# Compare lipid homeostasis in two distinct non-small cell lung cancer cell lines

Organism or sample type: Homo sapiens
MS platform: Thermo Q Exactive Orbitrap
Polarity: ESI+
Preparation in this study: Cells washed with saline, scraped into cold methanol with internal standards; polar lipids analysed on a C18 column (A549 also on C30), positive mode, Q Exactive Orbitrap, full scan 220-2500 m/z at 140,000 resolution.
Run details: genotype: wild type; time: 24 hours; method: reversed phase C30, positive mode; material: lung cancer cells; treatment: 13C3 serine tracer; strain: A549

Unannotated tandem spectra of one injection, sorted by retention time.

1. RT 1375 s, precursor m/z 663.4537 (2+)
495.2654 / 100
381.3829 / 63
439.2027 / 39
551.3273 / 37
100.1119 / 29
645.6267 / 23
383.1385 / 20
364.3556 / 16
607.3889 / 9
327.0796 / 6

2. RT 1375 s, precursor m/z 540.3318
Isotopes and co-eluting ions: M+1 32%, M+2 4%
213.1792 / 100
203.1533 / 97
102.9915 / 91
368.7603 / 91

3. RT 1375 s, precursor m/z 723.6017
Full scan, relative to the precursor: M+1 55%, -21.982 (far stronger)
723.5996 / 100
59.0492 / 3
551.3318 / 2
134.0375 / 2
477.4702 / 2
59.0605 / 2

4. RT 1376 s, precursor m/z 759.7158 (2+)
59.0605 / 100
74.0964 / 61
105.0697 / 40
415.3742 / 36
384.3255 / 32
385.3304 / 25
414.3721 / 21
401.3520 / 11
58.0652 / 11
402.3524 / 11

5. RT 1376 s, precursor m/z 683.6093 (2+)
382.3863 / 100
384.3253 / 99
647.6343 / 93
100.1120 / 65
383.3898 / 65
381.3831 / 44
105.0697 / 34
401.3519 / 26
365.3600 / 22
131.0853 / 20

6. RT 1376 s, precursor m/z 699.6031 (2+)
384.3256 / 100
105.0698 / 80
401.3521 / 47
399.3386 / 31
131.0850 / 30
382.3116 / 29
400.3641 / 28
122.0963 / 24
417.3461 / 23
355.2988 / 16

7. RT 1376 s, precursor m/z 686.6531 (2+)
387.3445 / 100
386.3410 / 87
105.0698 / 85
385.3289 / 49
384.3255 / 39
106.0730 / 18
131.0853 / 17
402.3552 / 14
404.3710 / 14
117.0697 / 13

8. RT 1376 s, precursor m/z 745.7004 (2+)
384.3256 / 100
401.3523 / 60
105.0697 / 41
387.3451 / 40
386.3415 / 37
385.3280 / 33
665.5958 / 19
355.2996 / 17
402.3552 / 15
131.0853 / 14

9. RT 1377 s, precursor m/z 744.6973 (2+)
386.3413 / 100
384.3253 / 68
105.0698 / 56
401.3521 / 31
403.3672 / 26
60.0810 / 19
131.0852 / 11
122.0963 / 10
117.0697 / 10
355.2993 / 9

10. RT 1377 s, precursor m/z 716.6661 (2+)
386.3409 / 100
384.3254 / 66
105.0698 / 52
401.3527 / 29
403.3678 / 19
358.3095 / 17
667.6099 / 9
388.3477 / 9
387.3436 / 9
131.0853 / 9

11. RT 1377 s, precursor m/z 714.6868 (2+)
386.3410 / 100
105.0697 / 49
403.3663 / 14
415.3763 / 13
414.3738 / 11
384.3251 / 10
385.3286 / 6
122.0963 / 5
401.3527 / 3
131.0857 / 3

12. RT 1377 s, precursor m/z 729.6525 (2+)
384.3252 / 100
412.3569 / 69
105.0698 / 64
401.3523 / 51
131.0853 / 40
386.3413 / 37
385.3300 / 26
429.3854 / 26
117.0697 / 21
402.3552 / 16

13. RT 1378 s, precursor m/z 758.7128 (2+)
74.0963 / 100
414.3725 / 75
384.3255 / 68
105.0698 / 41
401.3510 / 32
386.3422 / 20
431.3997 / 13
355.2994 / 12
131.0854 / 11
117.0699 / 10

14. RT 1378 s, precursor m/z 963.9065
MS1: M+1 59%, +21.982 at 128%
381.3833 / 100
645.6285 / 74
100.1120 / 33
364.3559 / 23
645.5248 / 4
117.1387 / 4
815.2262 / 2
91.9918 / 2
696.7488 / 2
795.1353 / 2

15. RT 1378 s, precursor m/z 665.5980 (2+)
100.1119 / 100
381.3831 / 100
383.3987 / 98
647.6438 / 71
364.3564 / 25
366.3720 / 23
117.1384 / 20
83.0854 / 6
384.3245 / 4
55.0545 / 3

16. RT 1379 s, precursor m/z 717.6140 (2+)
384.3255 / 100
105.0697 / 85
387.3448 / 34
401.3528 / 32
386.3413 / 31
385.3284 / 29
417.3463 / 28
382.3096 / 22
131.0850 / 22
372.3248 / 21

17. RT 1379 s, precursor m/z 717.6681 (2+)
105.0699 / 100
384.3257 / 90
387.3437 / 43
401.3523 / 33
386.3412 / 30
372.3259 / 29
385.3289 / 27
417.3464 / 27
131.0858 / 27
122.0960 / 23

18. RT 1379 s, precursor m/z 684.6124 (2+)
385.3291 / 100
384.3253 / 73
648.6362 / 56
105.0696 / 47
383.3889 / 38
382.3860 / 35
131.0853 / 33
100.1121 / 31
402.3553 / 30
401.3525 / 24

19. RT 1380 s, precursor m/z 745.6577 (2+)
384.3256 / 100
401.3531 / 55
105.0699 / 40
387.3445 / 40
386.3418 / 39
385.3298 / 29
665.5957 / 16
131.0853 / 15
402.3574 / 14
355.2986 / 13

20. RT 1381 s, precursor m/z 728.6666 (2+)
384.3254 / 100
401.3517 / 39
105.0698 / 37
386.3403 / 27
131.0856 / 14
117.0697 / 13
355.2986 / 12
665.5989 / 9
145.1014 / 7
122.0965 / 6

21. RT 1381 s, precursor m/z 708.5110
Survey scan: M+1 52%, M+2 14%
495.2644 / 100
551.3276 / 45
439.2025 / 43
607.3912 / 33
663.4517 / 18
383.1401 / 7
107.8822 / 6
161.1500 / 5
247.1817 / 5
61.0086 / 5

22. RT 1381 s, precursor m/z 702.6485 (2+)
385.3288 / 100
384.3255 / 74
105.0698 / 43
402.3554 / 42
401.3520 / 31
131.0854 / 26
117.0697 / 16
358.3103 / 16
356.3018 / 15
355.2995 / 14

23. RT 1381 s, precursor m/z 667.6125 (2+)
386.3412 / 100
105.0698 / 99
100.1119 / 56
384.3257 / 54
384.4009 / 46
649.6504 / 45
383.3928 / 37
382.3868 / 35
385.4055 / 24
131.0853 / 20

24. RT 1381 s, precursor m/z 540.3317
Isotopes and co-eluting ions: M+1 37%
91.9979 / 100
429.6739 / 59
499.9305 / 58
276.0495 / 55
303.9545 / 54
303.2361 / 53
464.6944 / 52
75.0216 / 44

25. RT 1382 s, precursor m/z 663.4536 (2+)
495.2654 / 100
381.3833 / 69
439.2032 / 50
100.1121 / 39
551.3283 / 38
645.6205 / 22
383.1396 / 21
364.3564 / 15
117.1388 / 12
607.3903 / 10

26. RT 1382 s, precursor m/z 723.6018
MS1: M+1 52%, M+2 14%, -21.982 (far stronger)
723.5994 / 100
59.0603 / 2
710.4001 / 2
144.0752 / 2
603.1797 / 2
171.0680 / 2
707.1393 / 2
537.5381 / 2
88.9295 / 2
144.0204 / 2

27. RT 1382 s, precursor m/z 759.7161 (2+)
59.0605 / 100
74.0964 / 76
415.3746 / 40
385.3273 / 31
414.3733 / 31
105.0697 / 28
384.3269 / 28
402.3525 / 17
401.3517 / 16
432.4003 / 8

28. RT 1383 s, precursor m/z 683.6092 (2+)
647.6345 / 100
384.3253 / 93
382.3861 / 90
383.3896 / 56
100.1119 / 56
381.3838 / 40
105.0697 / 30
401.3509 / 28
365.3601 / 21
101.1152 / 20

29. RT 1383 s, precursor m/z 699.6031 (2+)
384.3250 / 100
105.0698 / 82
401.3524 / 39
382.3095 / 38
131.0854 / 26
400.3625 / 25
399.3344 / 24
117.0697 / 19
417.3454 / 17
355.2987 / 16

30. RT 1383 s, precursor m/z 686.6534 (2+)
387.3442 / 100
386.3412 / 90
105.0698 / 88
385.3288 / 56
384.3254 / 36
402.3547 / 18
106.0730 / 17
131.0855 / 17
404.3717 / 15
117.0698 / 13

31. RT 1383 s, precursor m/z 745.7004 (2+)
384.3254 / 100
401.3521 / 54
105.0698 / 48
387.3451 / 44
386.3418 / 31
385.3281 / 28
402.3531 / 17
665.6000 / 16
131.0856 / 15
355.2990 / 14

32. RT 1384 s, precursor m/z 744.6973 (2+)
386.3409 / 100
384.3254 / 76
105.0697 / 51
401.3513 / 37
403.3668 / 27
131.0855 / 12
60.0808 / 12
355.3006 / 12
667.6140 / 10
122.0965 / 9

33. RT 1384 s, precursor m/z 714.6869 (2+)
386.3410 / 100
105.0697 / 45
403.3665 / 17
415.3753 / 13
414.3720 / 10
122.0962 / 7
384.3257 / 7
385.3289 / 6
401.3515 / 3
387.3466 / 3

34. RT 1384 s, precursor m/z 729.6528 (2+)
384.3249 / 100
412.3568 / 63
105.0698 / 57
401.3524 / 46
386.3409 / 45
131.0854 / 32
385.3290 / 27
429.3831 / 27
117.0697 / 24
402.3562 / 18

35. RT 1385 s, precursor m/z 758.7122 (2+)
74.0964 / 100
414.3724 / 85
384.3261 / 72
105.0697 / 50
401.3519 / 41
431.4015 / 18
386.3397 / 16
131.0855 / 12
58.0652 / 11
117.0698 / 11

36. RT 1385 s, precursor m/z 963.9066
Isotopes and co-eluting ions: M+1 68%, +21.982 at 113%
381.3831 / 100
645.6275 / 91
100.1119 / 35
364.3564 / 23
117.1384 / 4
406.4366 / 3
690.5176 / 3
443.7633 / 3
745.8079 / 3
637.0225 / 2

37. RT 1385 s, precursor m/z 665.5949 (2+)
381.3832 / 100
100.1119 / 96
383.3988 / 95
647.6438 / 66
364.3566 / 24
366.3723 / 22
117.1385 / 21
83.0855 / 5
384.3258 / 4
55.0544 / 2

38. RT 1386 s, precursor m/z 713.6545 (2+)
414.3720 / 100
105.0698 / 78
384.3250 / 63
401.3519 / 21
131.0854 / 18
386.3422 / 17
117.0695 / 11
431.3970 / 10
122.0964 / 8
145.1012 / 6

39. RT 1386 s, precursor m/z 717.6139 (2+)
105.0697 / 100
384.3254 / 93
387.3439 / 40
401.3526 / 36
417.3470 / 29
399.3376 / 26
386.3417 / 25
385.3280 / 24
372.3259 / 24
131.0859 / 22

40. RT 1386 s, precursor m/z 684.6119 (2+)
385.3291 / 100
384.3251 / 70
105.0698 / 56
648.6387 / 48
383.3896 / 44
382.3865 / 39
131.0857 / 36
100.1119 / 34
402.3536 / 32
401.3527 / 18

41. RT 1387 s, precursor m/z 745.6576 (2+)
384.3256 / 100
401.3524 / 66
105.0697 / 47
387.3445 / 44
386.3408 / 38
385.3286 / 32
355.2991 / 19
402.3558 / 18
117.0696 / 16
131.0854 / 16

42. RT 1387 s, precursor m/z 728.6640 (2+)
384.3252 / 100
401.3518 / 33
105.0698 / 32
386.3405 / 28
131.0851 / 18
355.2968 / 8
665.5937 / 8
117.0694 / 7
403.3656 / 6
145.1008 / 6

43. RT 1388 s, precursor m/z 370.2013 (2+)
370.2007 / 100
328.1532 / 12
84.0806 / 9
325.3296 / 9
86.0598 / 4
133.0649 / 4
352.1892 / 4
199.1884 / 3
198.1849 / 3
324.3254 / 3

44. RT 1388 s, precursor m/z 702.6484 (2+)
385.3288 / 100
384.3255 / 88
402.3552 / 48
105.0697 / 41
401.3522 / 36
131.0854 / 24
117.0697 / 18
358.3094 / 16
355.2994 / 15
356.3022 / 13

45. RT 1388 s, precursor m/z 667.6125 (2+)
386.3410 / 100
105.0698 / 86
100.1119 / 65
384.3252 / 51
649.6490 / 42
384.4009 / 35
382.3868 / 32
383.3930 / 30
385.4051 / 19
101.1153 / 17

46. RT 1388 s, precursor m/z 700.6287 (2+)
143.0160 / 100
55.0180 / 60
89.0054 / 42
115.0212 / 33
105.0699 / 21
384.3261 / 16
386.3401 / 12
385.3289 / 11
73.0284 / 8
161.0263 / 8

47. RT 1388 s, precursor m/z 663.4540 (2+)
495.2648 / 100
381.3839 / 65
439.2023 / 46
551.3286 / 40
100.1120 / 35
645.6269 / 24
364.3557 / 21
383.1404 / 19
607.3900 / 10
57.0700 / 8

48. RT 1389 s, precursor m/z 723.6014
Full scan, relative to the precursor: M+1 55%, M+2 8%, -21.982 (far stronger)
723.5996 / 100
59.0605 / 2
59.0494 / 2
273.3018 / 2
414.0849 / 2
191.9605 / 2
87.0797 / 2

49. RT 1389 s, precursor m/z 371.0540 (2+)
195.0359 / 100
116.9679 / 43
129.0547 / 18
111.0438 / 12
101.0596 / 11
268.9489 / 8
147.0654 / 7
71.0854 / 5
310.9973 / 4
329.0081 / 4

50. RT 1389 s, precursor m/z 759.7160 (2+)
59.0605 / 100
74.0964 / 84
385.3279 / 40
415.3749 / 37
384.3249 / 31
105.0699 / 31
414.3719 / 27
402.3567 / 14
432.3979 / 13
97.0759 / 11

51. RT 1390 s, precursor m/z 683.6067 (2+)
647.6342 / 100
384.3253 / 97
382.3865 / 94
383.3899 / 65
100.1119 / 63
381.3830 / 49
143.0159 / 35
401.3521 / 32
105.0696 / 31
55.0180 / 25

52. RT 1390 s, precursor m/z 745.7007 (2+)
384.3252 / 100
401.3528 / 70
387.3436 / 50
105.0697 / 43
386.3415 / 36
385.3280 / 35
665.5959 / 19
355.2996 / 16
402.3539 / 15
117.0698 / 13

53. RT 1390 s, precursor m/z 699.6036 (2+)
384.3255 / 100
105.0697 / 74
401.3518 / 36
382.3087 / 32
131.0855 / 27
399.3362 / 22
400.3574 / 17
417.3459 / 16
355.2987 / 16
117.0696 / 15

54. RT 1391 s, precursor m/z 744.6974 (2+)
386.3411 / 100
384.3254 / 76
105.0698 / 56
401.3515 / 37
403.3679 / 22
60.0809 / 20
131.0856 / 14
122.0965 / 10
59.0605 / 9
355.2988 / 9

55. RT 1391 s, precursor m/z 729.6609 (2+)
384.3252 / 100
412.3562 / 60
105.0698 / 51
401.3521 / 50
386.3410 / 37
131.0852 / 33
117.0696 / 26
385.3300 / 26
429.3824 / 23
402.3538 / 11

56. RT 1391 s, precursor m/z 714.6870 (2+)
386.3410 / 100
105.0698 / 50
403.3673 / 16
415.3754 / 15
384.3249 / 12
414.3737 / 11
385.3276 / 6
122.0963 / 5
401.3492 / 4
131.0851 / 3

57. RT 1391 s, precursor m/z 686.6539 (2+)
387.3443 / 100
105.0698 / 95
386.3411 / 89
385.3286 / 52
384.3258 / 31
106.0730 / 18
131.0856 / 16
404.3716 / 16
402.3546 / 14
117.0697 / 13

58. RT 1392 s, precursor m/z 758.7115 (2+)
74.0963 / 100
414.3723 / 82
384.3251 / 61
105.0698 / 39
401.3528 / 34
431.3975 / 16
386.3409 / 15
131.0854 / 12
58.0653 / 11
122.0964 / 8

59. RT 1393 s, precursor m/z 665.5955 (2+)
381.3829 / 100
383.3988 / 98
100.1119 / 86
647.6437 / 64
366.3720 / 24
117.1384 / 22
364.3562 / 21
83.0854 / 5
384.3246 / 4
95.0853 / 2

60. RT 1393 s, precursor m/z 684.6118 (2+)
385.3292 / 100
384.3261 / 81
648.6389 / 57
105.0698 / 46
383.3903 / 44
382.3861 / 39
55.0181 / 36
131.0854 / 35
402.3554 / 34
143.0161 / 28

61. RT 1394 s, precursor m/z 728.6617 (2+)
384.3255 / 100
401.3517 / 51
105.0698 / 38
386.3409 / 29
131.0851 / 16
665.5969 / 13
355.2979 / 12
117.0698 / 9
91.9912 / 7
647.6307 / 6

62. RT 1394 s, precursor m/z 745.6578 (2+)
384.3258 / 100
401.3536 / 55
387.3448 / 43
105.0698 / 40
385.3289 / 35
386.3409 / 34
665.6019 / 16
60.0809 / 14
402.3554 / 13
131.0856 / 13

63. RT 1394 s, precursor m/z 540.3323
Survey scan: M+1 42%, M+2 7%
251.8223 / 100
382.8862 / 95
109.3546 / 85
112.5755 / 83
98.1108 / 82
68.1538 / 81
74.6737 / 72
55.2907 / 70
78.8051 / 70
61.1968 / 67

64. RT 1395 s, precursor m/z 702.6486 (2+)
385.3286 / 100
384.3254 / 84
402.3553 / 50
105.0697 / 41
401.3520 / 37
131.0854 / 28
117.0697 / 21
356.3023 / 18
358.3098 / 17
355.2991 / 12

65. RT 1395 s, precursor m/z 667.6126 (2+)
386.3416 / 100
105.0698 / 87
100.1120 / 56
649.6516 / 54
384.3262 / 47
384.4016 / 38
382.3853 / 36
383.3923 / 36
385.4057 / 22
101.1155 / 20

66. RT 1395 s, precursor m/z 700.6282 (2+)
143.0160 / 100
55.0181 / 50
105.0700 / 32
89.0055 / 29
115.0210 / 28
384.3254 / 23
386.3407 / 19
385.3287 / 12
401.3523 / 10
161.0267 / 7

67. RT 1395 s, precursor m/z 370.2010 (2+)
370.2008 / 100
84.0806 / 9
328.1533 / 8
325.3274 / 8
199.1886 / 4
133.0646 / 3
86.0598 / 3
198.1856 / 3
70.0650 / 3
107.0490 / 3

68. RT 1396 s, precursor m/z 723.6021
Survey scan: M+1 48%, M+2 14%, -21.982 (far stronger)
723.5995 / 100
59.0605 / 4
59.0492 / 3
251.7328 / 2
258.1284 / 2
218.9318 / 2
169.8466 / 2
75.8947 / 2
59.8997 / 1
54.0618 / 1

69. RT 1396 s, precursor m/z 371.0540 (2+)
195.0359 / 100
116.9678 / 48
129.0545 / 18
111.0438 / 12
147.0650 / 9
101.0596 / 8
268.9500 / 7
310.9953 / 6
329.0057 / 5
71.0854 / 4

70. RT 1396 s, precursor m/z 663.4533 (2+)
495.2656 / 100
381.3838 / 60
439.2018 / 41
100.1119 / 38
551.3264 / 29
645.6225 / 18
383.1398 / 11
364.3550 / 11
607.3878 / 8
57.0701 / 7

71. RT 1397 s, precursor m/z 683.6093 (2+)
384.3255 / 100
382.3866 / 97
647.6346 / 94
100.1120 / 65
383.3897 / 59
381.3833 / 43
105.0697 / 34
401.3517 / 33
131.0855 / 27
365.3606 / 20

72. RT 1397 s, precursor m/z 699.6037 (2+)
384.3257 / 100
105.0697 / 73
382.3115 / 36
401.3513 / 31
399.3371 / 25
400.3633 / 23
117.0697 / 19
131.0855 / 17
355.2988 / 15
122.0962 / 15

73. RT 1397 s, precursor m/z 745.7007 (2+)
384.3256 / 100
401.3525 / 71
105.0698 / 54
387.3448 / 43
386.3417 / 42
385.3295 / 36
402.3550 / 20
665.5961 / 19
131.0854 / 16
355.2993 / 15

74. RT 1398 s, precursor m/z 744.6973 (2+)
386.3411 / 100
384.3254 / 82
105.0698 / 56
401.3526 / 42
403.3675 / 28
60.0809 / 18
355.2980 / 13
131.0855 / 12
117.0695 / 11
122.0965 / 10

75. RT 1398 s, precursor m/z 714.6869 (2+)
386.3410 / 100
105.0698 / 50
403.3680 / 17
415.3761 / 14
414.3735 / 12
384.3270 / 9
122.0961 / 8
385.3306 / 7
131.0853 / 3
358.3087 / 2

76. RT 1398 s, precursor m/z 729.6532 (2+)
384.3256 / 100
412.3570 / 59
105.0698 / 54
401.3525 / 49
385.3298 / 32
386.3409 / 31
429.3836 / 30
131.0856 / 29
117.0698 / 22
402.3549 / 16

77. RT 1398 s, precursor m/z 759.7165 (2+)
59.0605 / 100
74.0963 / 69
384.3270 / 38
415.3766 / 34
385.3291 / 34
414.3715 / 29
105.0698 / 28
401.3518 / 17
402.3553 / 15
387.3439 / 13

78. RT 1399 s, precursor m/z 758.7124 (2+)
74.0963 / 100
414.3725 / 77
384.3257 / 63
105.0697 / 46
431.3974 / 25
401.3522 / 22
386.3391 / 14
117.0698 / 9
403.3655 / 8
58.0652 / 8

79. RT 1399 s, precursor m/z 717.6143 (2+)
105.0698 / 100
384.3253 / 88
387.3452 / 47
401.3520 / 39
386.3407 / 34
417.3474 / 29
372.3247 / 28
385.3281 / 26
131.0854 / 23
117.0699 / 20

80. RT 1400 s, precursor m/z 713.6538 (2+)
414.3721 / 100
105.0697 / 63
384.3251 / 55
386.3417 / 18
431.3966 / 15
401.3510 / 13
131.0850 / 13
117.0697 / 10
412.3549 / 8
122.0963 / 7

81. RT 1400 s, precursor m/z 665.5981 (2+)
381.3833 / 100
383.3989 / 99
100.1119 / 97
647.6439 / 67
364.3571 / 23
117.1385 / 23
366.3722 / 22
83.0854 / 5
384.3249 / 4
55.0543 / 3

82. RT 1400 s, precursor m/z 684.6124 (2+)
385.3287 / 100
105.0697 / 85
384.3251 / 78
383.3897 / 64
648.6378 / 59
100.1120 / 41
382.3865 / 36
131.0855 / 34
402.3560 / 32
117.0698 / 29

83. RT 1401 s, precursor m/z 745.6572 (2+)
384.3253 / 100
401.3517 / 65
105.0697 / 49
387.3447 / 48
386.3409 / 38
385.3280 / 32
131.0856 / 20
402.3564 / 17
665.5951 / 14
60.0808 / 13

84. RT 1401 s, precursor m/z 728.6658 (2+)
384.3251 / 100
401.3517 / 41
105.0699 / 29
386.3408 / 28
131.0852 / 18
355.2973 / 14
117.0696 / 13
647.6373 / 6
367.2978 / 6
665.5935 / 5

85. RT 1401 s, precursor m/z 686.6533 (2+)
387.3442 / 100
105.0697 / 87
386.3409 / 84
385.3287 / 53
384.3251 / 36
106.0730 / 18
402.3551 / 15
404.3711 / 15
117.0697 / 15
131.0853 / 14

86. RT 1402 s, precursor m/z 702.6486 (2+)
385.3287 / 100
384.3253 / 87
402.3556 / 46
401.3520 / 39
105.0698 / 39
131.0854 / 24
358.3103 / 20
117.0697 / 17
356.3023 / 14
666.6017 / 13

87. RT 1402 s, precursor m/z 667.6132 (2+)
386.3411 / 100
105.0697 / 90
100.1119 / 64
384.3260 / 49
649.6515 / 47
382.3860 / 41
384.4012 / 38
383.3934 / 34
385.4058 / 24
131.0855 / 20

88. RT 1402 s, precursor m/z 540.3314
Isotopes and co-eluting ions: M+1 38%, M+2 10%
101.0598 / 100
310.8349 / 96
60.9530 / 89
61.9292 / 74
79.0766 / 72

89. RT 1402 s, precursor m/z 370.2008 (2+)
370.2003 / 100
325.3286 / 11
328.1537 / 10
84.0807 / 8
352.1899 / 5
199.1877 / 5
198.1851 / 4
86.0598 / 4
133.0642 / 3
70.0649 / 2

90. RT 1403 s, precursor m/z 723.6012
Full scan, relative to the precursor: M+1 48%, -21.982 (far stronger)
723.5997 / 100
59.0604 / 4
715.7759 / 3
91.9923 / 2
107.0277 / 2
232.8346 / 2

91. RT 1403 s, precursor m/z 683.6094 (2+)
384.3252 / 100
647.6345 / 98
382.3862 / 92
100.1119 / 66
383.3891 / 62
381.3835 / 39
105.0697 / 35
401.3519 / 31
365.3606 / 23
131.0854 / 22

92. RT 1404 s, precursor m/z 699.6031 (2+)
384.3254 / 100
105.0698 / 92
401.3534 / 41
399.3362 / 37
382.3078 / 35
131.0854 / 28
122.0961 / 24
400.3573 / 24
417.3466 / 21
117.0695 / 19

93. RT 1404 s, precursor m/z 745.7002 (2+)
384.3250 / 100
401.3530 / 72
105.0697 / 51
387.3452 / 49
386.3416 / 37
385.3281 / 36
131.0856 / 23
60.0809 / 19
665.5956 / 18
402.3551 / 17

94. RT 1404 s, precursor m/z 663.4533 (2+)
495.2653 / 100
381.3838 / 72
439.2020 / 44
100.1118 / 40
551.3298 / 36
645.6273 / 24
383.1404 / 17
364.3551 / 13
607.3890 / 11
57.0699 / 8

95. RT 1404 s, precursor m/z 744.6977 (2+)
386.3410 / 100
384.3255 / 77
105.0698 / 52
401.3519 / 41
403.3675 / 25
131.0855 / 18
60.0810 / 16
355.2995 / 13
59.0606 / 11
122.0963 / 9

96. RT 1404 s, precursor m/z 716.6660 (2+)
386.3412 / 100
384.3253 / 71
105.0698 / 58
401.3514 / 30
403.3669 / 22
358.3107 / 13
131.0852 / 11
387.3456 / 10
117.0698 / 10
667.6122 / 8

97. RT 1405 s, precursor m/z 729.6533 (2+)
384.3258 / 100
105.0698 / 57
412.3564 / 57
401.3530 / 45
386.3409 / 38
385.3287 / 29
131.0853 / 28
117.0695 / 27
429.3824 / 26
402.3555 / 13

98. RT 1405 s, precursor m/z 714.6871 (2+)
386.3410 / 100
105.0697 / 57
415.3762 / 16
403.3669 / 13
414.3727 / 13
385.3283 / 9
384.3253 / 9
122.0962 / 7
131.0852 / 5
401.3516 / 4

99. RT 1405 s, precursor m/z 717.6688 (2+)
384.3250 / 100
105.0697 / 93
387.3444 / 44
385.3285 / 35
401.3524 / 34
372.3247 / 30
417.3466 / 29
386.3411 / 27
131.0853 / 20
399.3366 / 20

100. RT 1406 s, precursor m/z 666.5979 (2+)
100.1119 / 100
648.6471 / 76
384.4023 / 67
382.3864 / 67
381.3831 / 47
383.3991 / 43
117.1384 / 22
367.3757 / 17
365.3595 / 13
364.3557 / 12

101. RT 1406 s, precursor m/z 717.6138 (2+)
105.0698 / 100
384.3251 / 98
387.3458 / 46
386.3404 / 44
401.3511 / 40
417.3457 / 33
385.3294 / 31
372.3243 / 27
131.0854 / 24
117.0700 / 22

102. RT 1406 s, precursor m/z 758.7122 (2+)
74.0963 / 100
414.3721 / 76
384.3247 / 61
105.0697 / 41
401.3520 / 32
431.3996 / 21
386.3385 / 19
131.0857 / 14
355.2988 / 10
122.0962 / 9

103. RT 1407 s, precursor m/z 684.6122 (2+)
385.3282 / 100
384.3259 / 81
648.6388 / 61
105.0698 / 54
382.3857 / 45
383.3907 / 43
131.0855 / 35
100.1119 / 34
402.3551 / 32
117.0698 / 30

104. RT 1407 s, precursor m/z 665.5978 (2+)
381.3834 / 100
383.3990 / 99
100.1120 / 92
647.6444 / 64
366.3728 / 26
364.3564 / 23
117.1384 / 22
384.3260 / 4
83.0856 / 3

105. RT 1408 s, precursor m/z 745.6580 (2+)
384.3254 / 100
401.3519 / 57
387.3441 / 49
105.0698 / 48
386.3414 / 42
385.3283 / 31
131.0855 / 21
402.3574 / 18
665.5974 / 17
355.2972 / 12

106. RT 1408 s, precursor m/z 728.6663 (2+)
384.3251 / 100
401.3523 / 42
105.0698 / 29
386.3409 / 28
117.0699 / 16
131.0857 / 14
355.2996 / 11
665.5964 / 5
382.3867 / 5
122.0968 / 5

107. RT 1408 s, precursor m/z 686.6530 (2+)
387.3444 / 100
386.3411 / 88
105.0698 / 85
385.3287 / 55
384.3252 / 35
131.0854 / 17
402.3550 / 17
106.0732 / 16
404.3714 / 16
403.3675 / 14

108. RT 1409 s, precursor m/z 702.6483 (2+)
385.3289 / 100
384.3256 / 80
402.3551 / 44
105.0698 / 41
401.3520 / 39
131.0854 / 25
117.0697 / 20
358.3099 / 19
356.3013 / 15
666.5997 / 13

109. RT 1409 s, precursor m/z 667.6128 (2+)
105.0697 / 100
386.3413 / 95
100.1119 / 62
649.6503 / 46
384.3261 / 46
384.4016 / 45
382.3866 / 42
383.3930 / 33
385.4045 / 25
381.3829 / 24

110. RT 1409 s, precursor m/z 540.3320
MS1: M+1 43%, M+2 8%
59.0493 / 100
312.1506 / 90
326.7104 / 89
271.7848 / 88
398.2294 / 88
292.3664 / 84
89.1043 / 72
63.9673 / 65

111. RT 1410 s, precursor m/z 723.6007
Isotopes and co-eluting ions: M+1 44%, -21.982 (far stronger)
723.5997 / 100
495.2659 / 4
355.0314 / 2
551.3286 / 2
507.4144 / 2
124.1524 / 2
187.9098 / 2
59.0494 / 2
83.9466 / 2
59.0604 / 2

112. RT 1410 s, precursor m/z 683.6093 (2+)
384.3256 / 100
382.3861 / 99
647.6353 / 96
383.3897 / 62
100.1120 / 61
381.3831 / 43
105.0697 / 38
401.3511 / 30
101.1152 / 24
131.0854 / 21

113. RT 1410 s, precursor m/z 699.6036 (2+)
384.3255 / 100
105.0698 / 78
401.3511 / 46
382.3117 / 28
131.0855 / 28
399.3351 / 19
400.3575 / 19
417.3469 / 18
122.0963 / 18
355.2986 / 17

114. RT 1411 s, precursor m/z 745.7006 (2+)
384.3253 / 100
401.3522 / 62
105.0697 / 46
387.3443 / 43
386.3410 / 38
385.3292 / 32
402.3553 / 21
131.0854 / 20
665.6000 / 19
117.0697 / 15

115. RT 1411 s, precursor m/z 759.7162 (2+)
59.0606 / 100
74.0963 / 78
415.3749 / 32
105.0697 / 32
385.3276 / 28
384.3253 / 21
414.3716 / 21
402.3567 / 19
401.3514 / 15
131.0860 / 10

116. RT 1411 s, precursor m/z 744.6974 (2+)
386.3412 / 100
384.3254 / 83
105.0697 / 47
401.3520 / 33
403.3680 / 28
60.0809 / 16
355.3008 / 13
131.0849 / 12
117.0695 / 11
667.6083 / 10

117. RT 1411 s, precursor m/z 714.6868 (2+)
386.3410 / 100
105.0697 / 52
415.3744 / 17
403.3682 / 14
414.3725 / 13
384.3253 / 10
385.3284 / 8
122.0964 / 6
401.3517 / 4
131.0855 / 3

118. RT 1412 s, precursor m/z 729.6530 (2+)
384.3255 / 100
412.3561 / 69
105.0697 / 59
386.3413 / 43
401.3522 / 41
131.0855 / 36
385.3295 / 28
117.0698 / 25
429.3845 / 23
402.3568 / 16
